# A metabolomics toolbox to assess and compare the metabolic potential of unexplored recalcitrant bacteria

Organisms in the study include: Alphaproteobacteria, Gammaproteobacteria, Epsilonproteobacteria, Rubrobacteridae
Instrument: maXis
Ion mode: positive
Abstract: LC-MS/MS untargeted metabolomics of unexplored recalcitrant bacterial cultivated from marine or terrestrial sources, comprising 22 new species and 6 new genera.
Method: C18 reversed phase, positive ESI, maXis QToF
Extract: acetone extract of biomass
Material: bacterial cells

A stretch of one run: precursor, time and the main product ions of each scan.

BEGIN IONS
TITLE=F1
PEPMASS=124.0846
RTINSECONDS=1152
124.0872 100
122.0966 13
83.0607 6
77.0381 2
END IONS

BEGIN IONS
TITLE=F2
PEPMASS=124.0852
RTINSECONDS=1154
124.0871 100
122.0964 19
83.0602 8
106.0650 3
END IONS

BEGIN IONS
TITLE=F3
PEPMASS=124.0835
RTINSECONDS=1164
124.0869 100
122.0972 14
83.0602 5
82.0654 3
END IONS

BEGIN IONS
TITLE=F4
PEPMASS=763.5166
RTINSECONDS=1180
763.5165 100
507.2758 1
END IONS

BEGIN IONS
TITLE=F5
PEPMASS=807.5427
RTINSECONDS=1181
807.5422 100
551.3016 1
284.2663 1
END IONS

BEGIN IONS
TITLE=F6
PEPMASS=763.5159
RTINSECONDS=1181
763.5159 100
END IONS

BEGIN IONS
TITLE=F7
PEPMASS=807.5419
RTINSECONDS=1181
807.5421 100
551.3016 1
284.2659 1
END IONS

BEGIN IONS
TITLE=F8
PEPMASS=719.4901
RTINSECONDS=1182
719.4907 100
END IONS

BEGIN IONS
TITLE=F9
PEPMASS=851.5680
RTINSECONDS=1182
851.5692 100
595.3279 1
END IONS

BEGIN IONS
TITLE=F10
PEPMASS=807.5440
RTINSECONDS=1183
807.5428 100
551.3031 1
284.2668 1
END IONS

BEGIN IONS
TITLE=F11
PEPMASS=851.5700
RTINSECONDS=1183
851.5686 100
595.3286 1
284.2662 1
283.2628 1
END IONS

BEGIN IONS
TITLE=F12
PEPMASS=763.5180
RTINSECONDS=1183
763.5165 100
507.2782 1
284.2664 1
END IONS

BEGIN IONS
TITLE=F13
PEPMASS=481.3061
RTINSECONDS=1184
481.3047 100
283.2636 16
284.2664 3
89.0599 2
133.0865 2
95.0853 1
166.0911 1
239.2370 1
285.2707 1
87.0439 1
END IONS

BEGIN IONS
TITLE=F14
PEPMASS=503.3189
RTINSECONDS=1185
503.3178 100
283.2630 17
284.2669 4
133.0863 1
89.0598 1
501.3743 1
166.0899 1
144.0772 1
81.0700 1
177.1116 1
END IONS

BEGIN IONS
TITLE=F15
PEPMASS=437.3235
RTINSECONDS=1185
437.3233 100
283.2630 2
89.0596 1
284.2658 1
133.0860 1
END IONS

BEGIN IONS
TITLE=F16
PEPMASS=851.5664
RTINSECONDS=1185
851.5689 100
595.3304 1
END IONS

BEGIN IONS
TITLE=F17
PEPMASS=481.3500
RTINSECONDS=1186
481.3503 100
283.2636 3
284.2678 1
END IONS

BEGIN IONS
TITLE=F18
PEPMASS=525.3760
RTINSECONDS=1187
525.3765 100
283.2637 5
284.2664 1
133.0863 1
89.0596 1
END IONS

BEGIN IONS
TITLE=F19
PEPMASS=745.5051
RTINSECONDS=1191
745.5059 100
463.2505 1
310.2825 1
535.2722 1
END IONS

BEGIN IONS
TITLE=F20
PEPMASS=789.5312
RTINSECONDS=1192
789.5322 100
507.2762 1
579.2962 1
310.2825 1
END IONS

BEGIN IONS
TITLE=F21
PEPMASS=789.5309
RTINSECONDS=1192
789.5315 100
507.2765 1
579.2973 1
310.2829 1
309.2790 1
END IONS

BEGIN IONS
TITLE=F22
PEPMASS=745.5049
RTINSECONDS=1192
745.5056 100
463.2502 1
310.2818 1
535.2711 1
END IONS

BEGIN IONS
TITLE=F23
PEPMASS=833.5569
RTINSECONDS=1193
833.5586 100
551.3030 1
623.3238 1
310.2825 1
309.2791 1
END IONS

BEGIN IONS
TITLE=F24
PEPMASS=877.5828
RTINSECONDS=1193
877.5842 100
595.3289 1
667.3505 1
310.2821 1
END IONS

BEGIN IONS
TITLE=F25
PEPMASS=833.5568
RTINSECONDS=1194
833.5574 100
551.3021 1
310.2824 1
623.3238 1
309.2796 1
END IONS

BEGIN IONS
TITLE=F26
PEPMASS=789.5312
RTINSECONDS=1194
789.5308 100
507.2768 1
579.2980 1
310.2818 1
END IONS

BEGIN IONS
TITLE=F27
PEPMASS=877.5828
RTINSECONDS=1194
877.5841 100
595.3287 2
667.3494 1
310.2820 1
309.2792 1
END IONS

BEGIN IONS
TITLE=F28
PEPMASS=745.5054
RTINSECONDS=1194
745.5056 100
463.2505 1
310.2824 1
END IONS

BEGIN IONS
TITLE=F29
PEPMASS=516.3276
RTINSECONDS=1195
516.3262 100
309.2792 21
310.2823 5
89.0597 3
133.0860 2
265.2527 1
177.1121 1
81.0700 1
311.2854 1
95.0855 1
END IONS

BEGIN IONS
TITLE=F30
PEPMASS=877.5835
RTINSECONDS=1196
877.5840 100
595.3286 1
667.3495 1
310.2820 1
309.2779 1
END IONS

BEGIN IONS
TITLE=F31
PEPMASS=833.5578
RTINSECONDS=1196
833.5583 100
551.3024 1
623.3235 1
310.2828 1
309.2787 1
END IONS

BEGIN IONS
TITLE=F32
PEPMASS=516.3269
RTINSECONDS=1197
516.3264 100
309.2790 19
310.2818 5
89.0598 2
133.0860 2
166.0900 1
265.2524 1
177.1125 1
83.0856 1
95.0856 1
END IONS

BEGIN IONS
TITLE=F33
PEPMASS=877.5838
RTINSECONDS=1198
877.5849 100
595.3289 1
667.3499 1
310.2819 1
END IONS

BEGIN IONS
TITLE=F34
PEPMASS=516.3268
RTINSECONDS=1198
516.3262 100
309.2794 19
310.2827 6
89.0600 3
133.0863 2
166.0905 1
265.2535 1
311.2859 1
69.0698 1
177.1130 1
END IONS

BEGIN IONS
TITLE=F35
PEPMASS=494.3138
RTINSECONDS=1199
494.3128 100
309.2789 14
310.2818 4
89.0599 2
133.0860 2
265.2527 1
177.1122 1
83.0856 1
311.2850 1
69.0699 1
END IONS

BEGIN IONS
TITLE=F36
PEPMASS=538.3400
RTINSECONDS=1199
538.3389 100
309.2785 19
310.2821 5
133.0858 2
89.0596 2
166.0900 1
144.0767 1
188.1035 1
69.0701 1
81.0696 1
END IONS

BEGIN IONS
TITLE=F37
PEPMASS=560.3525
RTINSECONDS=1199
560.3522 100
309.2789 19
310.2829 5
89.0599 2
133.0862 2
494.3133 1
188.1033 1
166.0904 1
95.0857 1
144.0773 1
END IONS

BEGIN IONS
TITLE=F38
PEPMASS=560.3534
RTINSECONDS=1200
560.3524 100
309.2790 19
310.2821 5
89.0597 2
166.0907 1
133.0861 1
188.1038 1
494.3120 1
144.0768 1
177.1125 1
END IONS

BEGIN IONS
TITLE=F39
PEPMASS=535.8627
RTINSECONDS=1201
309.2793 100
310.2823 22
89.0598 10
133.0863 9
166.0905 7
188.1033 6
144.0771 6
83.0857 5
265.2529 4
95.0854 4
END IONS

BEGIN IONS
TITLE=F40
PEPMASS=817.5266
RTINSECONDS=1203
817.5271 100
815.5427 2
90.9777 2
END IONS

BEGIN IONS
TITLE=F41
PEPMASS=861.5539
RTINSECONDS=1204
861.5526 100
859.5682 6
END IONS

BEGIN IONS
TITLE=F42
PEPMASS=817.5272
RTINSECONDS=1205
817.5266 100
815.5422 4
226.9512 2
90.9767 2
END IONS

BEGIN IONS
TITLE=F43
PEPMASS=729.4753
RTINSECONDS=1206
729.4752 100
727.4931 2
END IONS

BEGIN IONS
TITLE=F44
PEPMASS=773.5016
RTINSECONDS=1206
773.5024 100
226.9519 4
90.9770 3
771.5197 3
362.9268 1
END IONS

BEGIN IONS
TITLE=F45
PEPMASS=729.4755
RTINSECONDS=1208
729.4752 100
727.4950 3
226.9526 2
309.2792 1
END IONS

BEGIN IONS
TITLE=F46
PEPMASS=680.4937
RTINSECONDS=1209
309.2791 100
310.2827 22
73.0284 15
680.4944 5
95.0854 3
81.0698 3
311.2858 3
678.9110 3
83.0863 3
133.0860 3
END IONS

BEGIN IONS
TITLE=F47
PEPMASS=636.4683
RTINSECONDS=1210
309.2792 100
226.9516 26
310.2827 20
634.8801 13
634.3798 12
73.0285 10
90.9770 7
634.1516 5
69.0699 5
568.3397 3
END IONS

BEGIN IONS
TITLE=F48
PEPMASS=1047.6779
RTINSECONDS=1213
1047.6785 100
309.2795 5
1045.6637 3
765.4205 2
310.2823 2
859.5759 2
860.5746 1
981.6077 1
215.1284 1
87.0441 1
END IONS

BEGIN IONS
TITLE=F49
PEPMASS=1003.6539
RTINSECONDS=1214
1003.6529 100
309.2788 5
1001.6369 3
310.2827 3
87.0445 2
721.3984 2
215.1277 1
815.5455 1
937.5831 1
216.1305 1
END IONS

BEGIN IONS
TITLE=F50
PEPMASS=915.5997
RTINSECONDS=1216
915.6005 100
309.2784 8
913.5858 3
87.0442 2
310.2823 2
311.2862 1
173.1170 1
226.9514 1
633.3439 1
END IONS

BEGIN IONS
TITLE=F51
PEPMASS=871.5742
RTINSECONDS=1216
871.5748 100
309.2794 10
87.0442 5
310.2833 3
869.5577 3
END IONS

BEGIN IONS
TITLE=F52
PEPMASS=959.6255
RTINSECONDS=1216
959.6268 100
309.2784 6
957.6135 3
310.2821 2
226.9512 2
215.1297 1
677.3679 1
87.0442 1
216.1317 1
311.2856 1
END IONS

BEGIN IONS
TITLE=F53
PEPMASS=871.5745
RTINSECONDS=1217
871.5739 100
309.2789 6
869.5584 3
310.2814 2
87.0441 2
177.1137 1
END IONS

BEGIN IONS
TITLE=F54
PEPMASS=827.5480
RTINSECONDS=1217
827.5476 100
309.2788 13
87.0438 5
310.2812 3
226.9517 3
825.5339 2
90.9764 2
END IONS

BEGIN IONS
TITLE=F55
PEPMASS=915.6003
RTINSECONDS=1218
915.6003 100
309.2795 4
913.5839 3
310.2817 2
226.9521 2
87.0441 1
END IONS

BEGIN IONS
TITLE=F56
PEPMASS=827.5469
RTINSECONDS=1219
827.5473 100
309.2795 9
226.9510 5
825.5314 3
310.2821 2
90.9770 2
87.0436 2
END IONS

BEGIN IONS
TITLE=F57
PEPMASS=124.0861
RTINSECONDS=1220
124.0872 100
122.0964 18
83.0605 7
82.0652 2
106.0653 2
END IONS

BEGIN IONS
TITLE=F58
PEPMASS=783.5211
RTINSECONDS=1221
783.5226 100
309.2795 11
781.5114 3
226.9514 3
END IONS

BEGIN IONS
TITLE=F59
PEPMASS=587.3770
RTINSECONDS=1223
587.3765 100
309.2785 7
187.1342 7
END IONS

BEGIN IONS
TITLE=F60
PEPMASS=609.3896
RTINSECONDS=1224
609.3888 100
309.2794 10
187.1335 9
607.3791 5
310.2810 4
END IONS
